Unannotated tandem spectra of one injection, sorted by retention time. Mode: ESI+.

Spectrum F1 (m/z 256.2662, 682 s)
m/z	Abund
115.9639	14
117.9591	8
118.9721	9
132.0918	9
159.1172	13
161.1406	9
174.8992	13
186.1930	15
192.8783	10
210.8851	20
211.8814	9
213.8680	14
215.1053	10
215.8891	12
219.2245	9
225.8882	9
252.9545	9
256.2682	100

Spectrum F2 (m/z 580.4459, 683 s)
m/z	Abund
100.0762	13
105.0745	12
127.1159	12
135.0830	12
137.1353	19
191.1815	17
257.1958	11
293.2209	25
293.2632	12
301.1491	19
334.2572	12
372.2766	11
462.2710	11
517.2576	18
535.2806	100
536.2778	23
537.2974	77
538.2948	31

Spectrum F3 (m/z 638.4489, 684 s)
m/z	Abund
151.8319	3
156.0764	4
175.1148	3
182.0448	37
183.0472	5
223.1645	3
227.1823	3
236.0883	3
271.0992	3
327.2272	3
351.3212	3
362.3112	3
435.2322	3
479.3857	4
507.3882	9
508.3931	3
620.4406	4
638.4488	100

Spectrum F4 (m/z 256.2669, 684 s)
m/z	Abund
102.0886	10
115.9657	12
128.0746	11
135.0830	11
140.8355	11
146.0681	11
151.1127	12
155.0624	14
183.0702	11
186.1795	14
189.2077	12
192.8769	17
207.8906	11
210.8871	18
215.8898	16
228.9000	14
233.9023	19
256.2676	100

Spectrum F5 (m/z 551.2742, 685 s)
m/z	Abund
133.1058	6
280.3374	6
327.2268	7
409.2469	7
425.2832	6
435.2256	5
451.2831	6
463.2137	9
478.2411	22
479.2470	10
481.2857	6
492.2500	6
509.2719	9
523.2845	19
525.2796	7
533.2666	10
535.2676	6
551.2736	100

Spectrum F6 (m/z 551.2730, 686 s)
m/z	Abund
143.0259	9
258.0060	8
334.9037	12
352.8870	8
369.2114	10
398.1505	9
409.2411	11
421.2549	8
435.2652	11
477.2578	8
478.2318	9
509.2661	15
523.2777	23
524.2772	9
533.2535	11
535.2943	10
549.2573	10
551.2710	100

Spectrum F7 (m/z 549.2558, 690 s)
m/z	Abund
421.2439	5
422.2483	2
433.2090	3
434.2093	2
448.2326	2
449.2378	4
449.2906	2
461.1990	5
463.2138	2
475.2230	3
492.2200	3
493.2684	9
494.2688	3
521.2606	37
522.2642	12
523.2690	5
528.4829	2
549.2557	100

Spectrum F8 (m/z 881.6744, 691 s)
m/z	Abund
123.1179	13
175.1467	17
177.1658	15
187.1502	18
189.1661	22
191.1418	22
193.1607	16
203.1819	20
231.1793	12
247.1794	19
379.3340	16
383.3029	15
395.3341	100
396.3370	32
397.3490	18
423.3285	21
441.3371	18
442.3415	16

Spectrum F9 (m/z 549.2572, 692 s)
m/z	Abund
420.2368	3
421.2449	7
433.2080	5
435.2230	2
447.2213	4
448.2305	3
449.2448	4
461.2046	6
475.2249	3
476.2223	3
493.2629	11
494.2679	3
503.2520	2
521.2634	36
522.2628	12
523.2737	5
524.2688	2
549.2565	100

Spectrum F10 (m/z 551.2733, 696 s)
m/z	Abund
422.2549	2
423.2597	4
435.2249	3
449.2430	2
451.2533	3
463.2197	4
477.2368	3
478.2368	2
494.2369	2
495.2816	7
496.2816	2
521.2629	2
522.2661	2
523.2781	29
524.2819	12
525.2839	2
549.2560	5
551.2733	100

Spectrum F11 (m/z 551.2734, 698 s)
m/z	Abund
423.2600	4
424.2647	2
435.2233	3
449.2364	2
451.2534	2
463.2175	4
477.2374	2
478.2364	2
494.2350	2
495.2809	7
496.2858	2
505.2654	2
523.2778	34
524.2807	10
525.2791	3
533.2640	2
549.2576	2
551.2736	100

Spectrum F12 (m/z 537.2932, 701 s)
m/z	Abund
422.2522	3
435.2576	3
436.2681	3
437.2751	10
438.2782	3
449.2400	4
463.2546	4
464.2594	2
493.2341	2
494.2759	2
508.2530	5
509.2967	40
510.2999	18
511.3034	3
521.2617	4
522.2684	7
523.2740	4
537.2937	100

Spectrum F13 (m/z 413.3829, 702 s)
m/z	Abund
95.0675	5
95.0840	4
103.0586	4
121.0996	9
149.0978	100
149.1337	6
150.0991	10
161.1315	5
162.1384	5
174.1030	12
175.1138	7
189.1304	50
190.1364	5
201.9935	6
203.1452	10
272.2288	4
401.6913	4
413.3873	6

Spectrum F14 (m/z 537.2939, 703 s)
m/z	Abund
407.2289	2
422.2516	4
435.2608	4
436.2651	3
437.2757	12
438.2789	4
449.2401	3
463.2554	3
464.2610	2
494.2715	2
508.2533	5
509.2985	39
510.3010	16
511.3042	3
521.2609	3
522.2692	10
523.2703	3
537.2939	100

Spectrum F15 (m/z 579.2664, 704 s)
m/z	Abund
195.1035	3
249.1115	3
301.1451	3
351.2443	3
445.2109	3
447.2192	3
448.2307	3
463.2520	3
489.2738	4
506.2445	4
507.2958	3
508.2818	3
509.3047	3
517.2634	5
535.2756	100
536.2827	40
537.2896	13
538.2850	4

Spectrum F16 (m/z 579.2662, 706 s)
m/z	Abund
252.2744	9
263.2004	7
267.0585	7
293.2137	9
301.1447	8
311.2047	8
337.0420	7
340.9617	7
452.2525	9
506.2329	8
507.2892	7
535.2751	100
536.2726	48
537.2933	44
537.3734	9
538.2887	13
538.3060	9
577.1865	7

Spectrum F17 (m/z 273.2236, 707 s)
m/z	Abund
97.0646	21
109.1036	18
111.0803	25
117.9635	25
119.0476	17
119.0859	17
123.0787	24
145.1031	27
149.1019	28
189.1634	23
201.1677	36
208.8737	16
215.1797	25
218.1178	17
245.1274	20
255.2094	18
271.2833	26
273.2244	100

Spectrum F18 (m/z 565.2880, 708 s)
m/z	Abund
133.1123	5
140.1471	4
167.1155	4
185.1281	5
213.1272	4
339.2353	5
359.4177	4
439.1253	4
443.1123	6
478.2049	6
486.8239	4
506.2832	5
508.2535	6
534.2728	5
536.2966	5
562.1345	5
563.2806	5
565.2889	100

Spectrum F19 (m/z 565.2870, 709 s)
m/z	Abund
111.1289	6
155.0173	6
157.1007	6
169.1036	6
212.0831	6
232.2185	6
250.9942	6
333.8709	6
348.2270	7
355.2596	6
386.9490	6
493.3125	6
500.1609	6
533.2608	6
535.2679	7
536.2656	6
551.8826	7
565.2881	100

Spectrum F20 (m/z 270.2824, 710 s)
m/z	Abund
85.1208	14
97.0702	16
99.8930	14
107.0872	21
115.8849	14
119.0882	24
135.0825	19
145.1059	14
145.1226	15
155.0792	14
161.1350	16
163.1154	22
171.0764	23
177.0265	14
184.1205	14
243.8716	14
249.0455	14
270.2845	100

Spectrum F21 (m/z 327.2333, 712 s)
m/z	Abund
93.0722	10
107.0865	10
116.9759	11
132.0921	12
134.9555	11
143.1087	16
149.0982	15
173.1408	10
192.8740	11
196.0765	10
214.1726	9
215.8933	22
261.8969	22
265.2715	12
268.2161	11
325.2154	13
325.2707	18
327.2327	100

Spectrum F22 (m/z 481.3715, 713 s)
m/z	Abund
115.0819	19
125.1064	20
142.9874	19
148.0757	22
149.0990	100
149.1215	20
159.1116	19
165.0927	22
187.0233	22
190.1049	23
227.0856	27
229.0338	21
255.1524	23
451.4144	21
453.3700	32
465.3448	20
479.3134	32
479.3599	30

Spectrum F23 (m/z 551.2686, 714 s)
m/z	Abund
133.0662	3
171.0893	3
231.1412	4
423.2684	5
435.2197	5
449.2308	5
463.2172	7
477.2425	4
490.2415	6
495.2788	7
496.2760	3
521.2507	5
523.2742	33
524.2766	7
525.2908	4
526.2758	3
549.2545	42
551.2697	100

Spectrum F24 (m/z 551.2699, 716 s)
m/z	Abund
137.1393	5
377.2270	6
407.2270	5
423.2694	7
424.2620	5
435.2245	8
451.2595	9
463.2073	5
477.2568	7
490.2487	6
495.2752	6
505.5826	6
521.2542	10
523.2773	38
524.2767	10
534.5336	5
549.2563	63
551.2719	100

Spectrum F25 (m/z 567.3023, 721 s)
m/z	Abund
110.1065	9
125.0219	8
187.1048	8
253.1243	8
263.2396	7
311.2917	9
312.3272	8
321.2571	11
329.9308	8
337.2804	9
360.7488	8
435.2120	8
479.2427	11
508.2776	9
509.2549	12
535.2719	16
565.4056	9
567.3017	100

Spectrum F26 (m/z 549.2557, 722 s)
m/z	Abund
143.0636	6
155.0843	6
189.0078	6
300.1904	8
320.0803	6
337.2679	12
338.3315	6
355.1233	7
425.3186	6
447.2203	7
451.3415	7
451.3677	8
452.3674	7
522.2579	8
523.2718	12
546.9582	6
547.3445	6
549.2560	100

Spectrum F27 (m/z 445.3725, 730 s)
m/z	Abund
105.0713	5
137.0960	8
137.1324	5
139.0859	4
149.0973	100
150.1011	14
151.0773	5
163.1113	5
165.0935	38
166.0948	9
176.0807	4
177.0912	14
189.0924	5
191.1089	12
201.1306	6
205.1249	7
231.1356	5
427.3600	5

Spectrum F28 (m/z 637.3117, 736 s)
m/z	Abund
147.1178	15
163.0160	3
239.0506	6
295.1133	4
327.2328	10
335.2585	12
337.0272	38
338.0313	6
393.0901	38
394.0951	9
469.1238	13
525.1853	38
526.1896	10
527.1900	6
581.2496	100
582.2520	32
583.2559	9
637.3127	38

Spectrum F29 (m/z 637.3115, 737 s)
m/z	Abund
133.1007	4
147.1183	6
239.0471	6
295.1129	5
325.2126	4
327.2314	13
335.2600	11
337.0275	41
338.0302	9
393.0905	40
394.0950	5
469.1219	12
525.1860	37
526.1899	14
581.2496	100
582.2505	29
583.2555	11
637.3111	25

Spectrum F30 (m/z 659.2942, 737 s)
m/z	Abund
134.1044	10
155.0962	12
188.8950	10
202.1540	10
215.1477	12
252.0181	11
284.8233	10
328.2425	10
335.2602	32
336.2684	18
347.2422	10
357.2718	10
403.2613	12
581.0452	14
583.2561	12
595.4163	10
657.3595	13
659.2935	100

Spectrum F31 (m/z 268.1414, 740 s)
m/z	Abund
188.0826	26
195.0922	59
196.1003	25
197.1072	17
201.0898	24
202.1003	100
204.1185	35
209.1080	62
210.1155	65
211.1248	16
216.1014	42
217.1216	43
218.1293	18
221.0954	19
223.1086	22
224.1179	36
238.1300	92
239.1364	17

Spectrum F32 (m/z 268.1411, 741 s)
m/z	Abund
189.0911	17
195.0920	96
196.0970	50
197.1091	18
201.0926	18
202.1019	74
203.1092	31
204.1148	34
209.1088	55
210.1129	45
216.0983	44
217.1244	40
223.1048	27
224.1242	35
230.1140	17
238.1292	100
239.1389	19
245.1383	17

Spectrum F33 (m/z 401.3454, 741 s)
m/z	Abund
95.0867	2
109.0674	3
121.0637	5
135.0845	2
137.0607	100
138.0654	7
139.0663	2
145.0697	3
149.0975	4
151.0777	6
162.9953	3
163.0754	13
165.0924	5
177.0015	2
177.0930	31
178.0946	6
191.1083	14
317.1626	2

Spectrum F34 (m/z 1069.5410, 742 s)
m/z	Abund
134.0539	4
223.0653	4
302.1408	4
311.1314	3
349.2843	4
398.1168	4
414.4146	4
446.0869	4
465.7968	4
507.7393	4
517.2385	4
535.2766	100
536.1940	4
536.2848	44
536.3799	5
537.2786	16
748.0325	4
953.3545	4

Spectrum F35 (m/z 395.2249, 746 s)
m/z	Abund
116.9717	30
130.9989	36
143.0000	29
156.9803	30
158.9968	78
160.9925	31
167.0107	31
167.0379	28
170.9954	53
173.0121	45
174.9917	85
184.9869	32
185.0112	46
187.0265	34
189.0063	100
195.0692	31
199.0274	30
313.1677	31

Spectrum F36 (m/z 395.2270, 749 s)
m/z	Abund
116.9742	36
153.0213	34
155.0131	39
158.9960	61
170.9962	34
173.0118	93
174.9919	100
176.9905	46
184.9842	61
185.0155	46
187.0085	35
189.0089	68
195.0681	34
199.0020	33
199.0256	33
201.0493	36
313.1724	59
331.1806	60

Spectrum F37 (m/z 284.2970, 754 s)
m/z	Abund
93.0712	13
98.9624	14
107.0846	14
109.1034	14
115.9669	13
121.1030	19
134.0974	19
135.0473	13
137.1320	15
139.1119	13
149.1344	13
195.1752	12
210.8831	18
220.8744	16
228.8936	16
233.9087	14
256.8860	12
284.2973	100

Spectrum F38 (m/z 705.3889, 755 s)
m/z	Abund
178.1568	8
184.0729	18
184.1078	7
203.0289	9
247.1596	8
325.1538	8
364.9466	7
392.3110	8
419.2583	10
535.2807	8
536.2723	11
537.2887	19
538.2692	10
538.3082	8
586.4315	8
685.6067	10
703.5187	12
705.3820	100

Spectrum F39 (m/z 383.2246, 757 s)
m/z	Abund
97.0757	11
100.0773	21
107.0860	18
121.1017	13
149.1314	15
153.0194	11
170.9901	12
174.9881	12
176.9861	16
177.1627	12
187.0078	14
191.0023	12
198.1835	10
215.0416	9
303.3083	15
321.3149	10
338.3402	17
383.2252	100

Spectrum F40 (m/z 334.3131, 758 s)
m/z	Abund
95.0834	15
98.0633	26
107.0490	16
107.0890	18
109.1025	28
121.1038	19
135.1140	17
135.1374	18
149.0635	15
149.1339	15
151.1179	29
168.1400	16
175.0266	16
178.1700	17
188.0514	15
234.1205	17
278.2501	25
334.3129	100

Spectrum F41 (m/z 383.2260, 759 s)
m/z	Abund
132.9978	7
142.1247	6
143.9748	6
153.0652	6
155.0196	8
173.0285	7
174.9912	6
177.1658	9
178.9874	6
187.0072	8
223.2428	7
237.0647	5
253.0441	6
282.2787	6
321.3215	8
338.3394	12
381.2472	10
383.2255	100

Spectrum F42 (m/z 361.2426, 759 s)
m/z	Abund
105.0349	10
119.0166	10
137.1332	12
143.0163	100
145.1076	10
147.0126	10
157.0700	10
162.1021	10
163.0782	13
163.1109	16
175.0574	12
177.1620	10
187.0629	10
261.0943	10
290.0833	11
301.2077	10
324.1884	11
339.1653	11

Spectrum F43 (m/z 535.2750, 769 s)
m/z	Abund
166.0873	10
175.0771	10
184.8923	10
189.0097	10
204.0933	11
231.1257	12
337.2965	12
395.0830	19
438.2556	11
449.2362	18
461.2260	11
467.1230	12
509.2986	16
510.3058	11
518.6268	11
529.1044	12
533.4202	16
535.2724	100

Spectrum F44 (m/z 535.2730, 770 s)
m/z	Abund
139.0098	10
226.9319	10
229.1501	10
243.2192	15
281.2479	10
297.2914	9
298.9938	10
312.1764	14
433.2025	12
437.2653	10
437.3089	13
506.2231	12
509.3035	13
510.3301	9
522.3764	10
533.2640	10
533.3315	10
535.2760	100

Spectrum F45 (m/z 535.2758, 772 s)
m/z	Abund
148.9299	10
210.0116	10
227.0754	10
231.1613	10
257.1106	11
265.9406	10
322.3655	10
323.0368	10
341.0368	11
395.0738	20
404.0668	9
413.1044	12
417.3844	10
447.2190	13
501.2725	10
509.2966	17
533.2565	10
535.2713	100

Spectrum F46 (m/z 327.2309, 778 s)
m/z	Abund
116.9696	18
126.9597	8
126.9892	9
129.1080	8
148.0772	10
150.0220	9
205.8669	9
210.8860	8
215.8834	13
220.8722	11
233.9018	20
238.8798	11
243.8908	13
247.0780	8
263.8862	10
277.2581	8
325.2136	13
327.2298	100

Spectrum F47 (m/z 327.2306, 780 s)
m/z	Abund
71.9506	12
98.9628	17
124.1050	13
145.1026	10
197.1037	11
204.1024	12
215.8894	15
220.8724	24
231.8871	11
234.8978	15
235.8968	15
237.1624	10
243.8815	16
245.8859	11
252.9142	14
268.2503	12
285.1847	12
327.2314	100

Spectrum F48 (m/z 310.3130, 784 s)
m/z	Abund
51.0264	14
137.0202	13
141.8577	12
142.1216	24
147.1091	12
156.1473	12
166.0076	17
168.8703	15
175.1109	12
183.1366	12
184.1683	13
186.0208	17
201.0106	12
241.1250	13
251.1978	13
282.2922	12
286.0586	12
310.3123	100

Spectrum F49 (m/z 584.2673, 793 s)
m/z	Abund
213.1008	4
224.1136	8
226.1102	4
227.1196	7
285.1220	7
286.1309	28
287.1338	10
288.1461	13
289.1529	4
297.1262	9
298.1351	4
299.1404	100
300.1428	12
301.1558	22
302.1661	4
391.1890	4
450.2005	4
584.2629	9

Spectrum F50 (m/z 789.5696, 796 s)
m/z	Abund
147.1184	3
149.1336	2
278.9021	3
356.9886	2
357.2724	4
358.2882	3
375.2898	2
397.2726	9
398.2745	3
415.2780	6
416.2821	4
433.3013	3
437.3080	2
546.1923	2
557.5626	3
787.5542	4
787.8402	3
789.5673	100

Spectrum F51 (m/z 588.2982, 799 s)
m/z	Abund
229.1347	2
273.1243	4
273.1626	3
288.1481	31
289.1514	7
299.1395	8
300.1418	2
301.1559	100
302.1583	22
464.2204	2
588.2981	5

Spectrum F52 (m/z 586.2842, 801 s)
m/z	Abund
273.1250	6
273.1608	3
288.1484	33
289.1529	4
299.1408	10
300.1454	2
301.1570	100
302.1587	11

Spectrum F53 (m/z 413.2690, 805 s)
m/z	Abund
119.0882	6
149.1339	7
164.9796	8
169.1209	6
171.0042	8
171.0288	5
176.0827	6
189.0163	37
212.0330	6
242.2943	5
253.0757	7
301.1411	71
301.1890	7
302.1525	9
319.1475	6
410.4698	13
411.3191	10
413.2698	100

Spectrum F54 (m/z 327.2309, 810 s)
m/z	Abund
108.0423	7
115.9641	13
129.0717	8
148.0818	7
161.1288	8
163.1105	8
208.1000	7
215.8932	12
217.8809	8
220.8732	10
233.9025	9
256.2679	12
284.2966	19
285.2814	10
304.2886	8
325.2117	10
325.3291	12
327.2310	100

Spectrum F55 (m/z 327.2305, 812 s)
m/z	Abund
126.9622	11
136.1209	7
150.0330	11
197.1425	8
202.8695	8
215.8905	12
216.8869	7
223.2274	8
228.8919	8
230.1676	8
233.9004	13
235.9004	10
236.8897	8
240.8736	10
247.8813	8
256.2644	8
325.3254	8
327.2307	100

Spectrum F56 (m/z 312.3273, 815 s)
m/z	Abund
89.0055	11
95.0881	10
98.0631	8
116.1050	17
141.9993	8
142.1154	8
151.1526	8
161.8765	8
168.9732	10
175.1025	12
184.0869	8
208.8980	8
222.0618	10
229.1538	10
255.0617	8
268.3086	11
310.3111	14
312.3251	100

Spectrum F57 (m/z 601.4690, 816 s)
m/z	Abund
123.1192	10
133.0906	10
156.1145	10
169.1024	8
289.1642	8
296.8555	9
302.1220	10
302.2222	8
308.2788	9
382.1324	9
423.4484	10
454.7284	10
462.0910	9
491.2863	11
496.3484	9
579.0892	9
599.4293	13
601.4655	100

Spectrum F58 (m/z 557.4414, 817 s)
m/z	Abund
101.0748	3
185.1187	4
186.8862	4
223.0613	3
226.1774	3
233.2328	3
302.9969	3
306.1294	4
331.1611	3
343.0842	3
352.0876	3
385.2084	5
391.2792	3
433.4051	3
535.9185	4
544.0341	3
555.3956	6
557.4427	100

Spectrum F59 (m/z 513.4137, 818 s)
m/z	Abund
168.8310	3
181.9597	3
190.9046	3
212.0701	3
214.0837	3
231.1185	3
233.8735	3
255.0616	3
256.2663	4
283.2674	4
283.3041	3
292.2906	3
309.1099	3
343.1464	3
370.1317	3
494.3308	3
511.3699	3
513.4136	100

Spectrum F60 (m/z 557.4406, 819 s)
m/z	Abund
97.1048	6
130.0536	8
149.1310	7
166.9612	6
187.0568	7
219.2037	7
221.1651	7
223.0878	7
254.3066	7
308.2926	7
311.3085	6
355.0529	7
373.2012	6
391.3181	7
416.3365	8
515.2844	7
538.8071	7
557.4382	100

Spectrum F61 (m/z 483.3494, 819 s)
m/z	Abund
175.1327	8
195.0742	9
233.1840	9
251.1655	9
255.7605	10
343.2311	9
351.3955	8
366.1880	8
369.1343	8
370.1738	9
429.3629	9
439.2966	9
439.3621	11
456.0940	9
464.3239	9
480.5822	13
481.2879	14
483.3499	100

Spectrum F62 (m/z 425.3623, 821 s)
m/z	Abund
116.9479	3
118.9881	3
131.9624	2
144.9755	3
166.1018	3
167.9772	3
173.0072	3
184.9869	3
185.0117	4
196.0635	2
198.0897	3
199.0336	5
201.0193	3
258.0576	2
335.1480	3
341.1977	3
361.2025	5
425.3616	100

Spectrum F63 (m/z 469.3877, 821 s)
m/z	Abund
130.1125	4
135.9307	3
139.0070	3
173.9837	3
180.1169	3
181.0278	3
200.0304	3
204.0778	3
246.0974	4
258.9428	4
269.1818	3
270.1545	3
285.2983	3
329.1093	3
329.8057	4
337.1780	4
396.2249	3
469.3904	100

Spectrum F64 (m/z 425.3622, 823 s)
m/z	Abund
83.0786	4
123.1191	4
140.9848	4
149.1309	4
152.9933	4
163.0392	4
170.9986	5
173.0115	4
174.9944	4
175.0078	7
181.0520	5
185.0101	6
213.0262	4
287.1275	4
341.1754	4
377.2570	4
389.8446	4
425.3611	100

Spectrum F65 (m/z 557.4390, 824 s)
m/z	Abund
159.1189	17
181.0651	10
181.8737	9
212.1017	8
220.2230	9
241.1178	11
265.0395	9
283.3207	9
293.1848	8
302.8199	10
312.3191	11
313.2754	8
326.8987	10
363.1662	9
468.3843	8
479.3531	9
537.5546	10
557.4432	100

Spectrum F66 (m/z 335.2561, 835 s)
m/z	Abund
126.0052	45
142.1256	77
145.0951	42
149.1309	52
153.1261	52
163.1128	42
169.0143	45
170.1596	48
179.1550	100
216.1359	42
229.1883	42
232.1378	50
235.1000	45
256.2596	50
265.1430	51
269.1880	51
295.1041	51
332.7757	55

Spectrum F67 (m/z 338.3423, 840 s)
m/z	Abund
100.1128	7
107.0827	7
121.1136	7
128.1091	10
131.0847	8
149.1296	9
150.0377	7
153.1286	7
156.1417	10
162.1243	7
166.9919	8
192.0542	7
224.0833	7
241.1364	7
256.2628	7
298.3178	15
307.1244	7
338.3427	100

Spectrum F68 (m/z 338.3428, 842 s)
m/z	Abund
109.1028	20
126.9823	10
135.1070	13
158.9938	12
165.0583	10
184.0680	15
215.1372	10
217.9665	12
234.1838	12
244.0220	10
247.1714	12
253.0912	10
256.2854	13
282.1512	13
303.2991	10
321.3665	14
336.3429	11
338.3415	100

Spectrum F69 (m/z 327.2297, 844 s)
m/z	Abund
115.9604	9
129.9673	10
147.0819	10
175.1101	9
188.2333	10
220.0312	9
233.9043	15
235.9036	16
240.8852	9
243.8843	13
252.2438	9
256.2615	21
263.8882	9
281.0600	12
282.2776	14
284.2929	16
303.1243	12
327.2275	100

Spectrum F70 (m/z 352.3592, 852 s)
m/z	Abund
97.9094	7
110.1140	6
112.0785	8
119.0834	7
142.1223	6
143.0813	8
145.1023	6
163.1433	6
201.1564	6
204.1416	6
220.9433	8
229.1733	9
269.1163	10
284.2912	9
297.2079	6
312.2562	7
321.1665	8
352.3570	100

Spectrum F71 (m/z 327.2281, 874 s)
m/z	Abund
115.9652	34
120.9665	12
161.1329	12
183.1780	14
184.1909	12
186.2237	11
212.8755	20
215.8879	23
217.8894	11
220.8674	25
222.8770	17
230.8732	39
233.8961	17
238.9118	12
243.8936	18
299.1355	12
325.2131	23
327.2289	100

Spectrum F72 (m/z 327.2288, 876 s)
m/z	Abund
62.9726	11
115.9632	12
158.9607	11
202.8704	16
215.8880	14
220.8669	15
228.8926	16
231.1627	12
233.9010	24
235.8952	15
236.8884	12
238.8758	11
244.1139	11
244.8828	18
257.1694	11
275.7424	11
325.2157	11
327.2293	100

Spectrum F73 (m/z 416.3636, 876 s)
m/z	Abund
79.0235	7
119.0851	7
123.0800	23
150.0684	27
151.0756	100
152.0799	16
153.0857	10
158.9653	8
178.0935	11
184.1021	7
191.1056	24
192.1125	14
195.9989	7
205.1268	13
258.0883	9
280.1266	12
287.2341	8
416.3649	30

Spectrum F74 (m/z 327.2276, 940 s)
m/z	Abund
115.9646	15
116.9792	10
136.1476	11
186.2188	10
196.8647	10
205.8791	10
210.8827	22
212.8773	11
215.8882	15
216.8905	21
220.8709	10
227.0401	10
228.8961	13
238.8747	17
261.8952	12
265.8991	10
283.1614	10
327.2282	100

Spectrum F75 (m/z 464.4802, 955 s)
m/z	Abund
127.0281	9
239.0184	10
248.0979	12
264.7654	8
297.1505	8
310.3476	9
317.1546	8
327.1184	8
327.2531	11
330.9587	9
340.1708	8
348.4065	10
350.1637	8
372.6526	8
421.2831	9
462.2914	8
462.3769	9
464.4807	100

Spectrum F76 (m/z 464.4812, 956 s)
m/z	Abund
103.8878	8
107.0826	8
127.1469	8
170.1829	13
180.9699	8
208.1982	10
210.2166	10
256.1428	9
310.3512	12
324.9866	8
331.0237	7
348.3768	7
405.3617	8
414.7927	10
439.8175	11
446.4708	12
446.5028	8
464.4808	100

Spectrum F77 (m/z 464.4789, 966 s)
m/z	Abund
140.0104	7
158.9634	32
183.0453	8
184.8833	8
214.0058	10
237.0860	8
249.8383	9
251.0872	12
285.1778	7
294.9343	11
297.1159	10
324.1136	10
327.2262	9
337.0722	9
392.8292	8
407.2685	7
422.0336	8
464.4806	100

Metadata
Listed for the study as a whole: Homo sapiens, Rattus norvegicus
Acquired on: maXis
Preparation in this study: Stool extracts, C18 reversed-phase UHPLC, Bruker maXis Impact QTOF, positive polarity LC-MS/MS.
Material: stool
Method: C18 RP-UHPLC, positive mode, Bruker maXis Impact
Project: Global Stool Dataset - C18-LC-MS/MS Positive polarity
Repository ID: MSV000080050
